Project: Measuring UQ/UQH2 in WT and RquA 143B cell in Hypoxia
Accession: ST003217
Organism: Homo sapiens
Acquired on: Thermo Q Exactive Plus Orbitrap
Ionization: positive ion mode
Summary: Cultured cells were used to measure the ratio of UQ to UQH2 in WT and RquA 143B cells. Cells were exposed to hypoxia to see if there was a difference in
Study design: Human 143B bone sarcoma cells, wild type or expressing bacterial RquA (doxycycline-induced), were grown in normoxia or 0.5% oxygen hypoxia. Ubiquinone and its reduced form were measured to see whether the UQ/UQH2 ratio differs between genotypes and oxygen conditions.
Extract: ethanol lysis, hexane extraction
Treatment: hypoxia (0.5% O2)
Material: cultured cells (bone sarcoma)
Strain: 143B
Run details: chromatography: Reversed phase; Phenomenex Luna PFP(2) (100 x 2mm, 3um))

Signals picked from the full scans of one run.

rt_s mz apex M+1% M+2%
46 797.081 1.6e5 - -
46 931.528 1.5e5 76 -
46 864.625 1.3e5 - -
46 696.847 1.2e5 - -
46 803.547 6.7e4 - -
46 763.053 6.0e4 - -
46 948.494 5.4e4 - -
46 926.569 5.1e4 - -
46 921.550 5.1e4 - -
46 600.883 4.4e4 - -
46 978.516 4.3e4 - -
46 874.545 4.1e4 - -
46 956.511 3.9e4 - -
46 953.541 3.8e4 - -
46 828.811 1.6e5 - -
46 853.561 1.2e5 - -
46 762.822 8.7e4 - -
46 863.580 6.9e4 - -
46 912.543 5.8e4 - -
46 924.556 4.5e4 - -
46 701.510 4.2e4 - -
46 849.662 3.8e4 - -
46 997.501 3.7e4 - -
46 844.627 1.3e5 - -
46 890.523 6.4e4 - -
46 900.812 6.1e4 - -
46 775.067 4.8e4 - -
46 928.507 4.8e4 - -
46 753.535 1.2e5 - -
46 930.545 5.1e4 - -
46 864.063 4.5e4 - -
46 847.634 4.4e4 - -
46 903.650 4.2e4 - -
46 625.852 4.0e4 - -
46 790.086 7.9e4 - -
46 897.548 7.7e4 - -
46 804.552 6.9e4 - -
46 976.500 4.4e4 - -
46 896.539 4.2e4 - -
46 802.544 1.0e5 - -
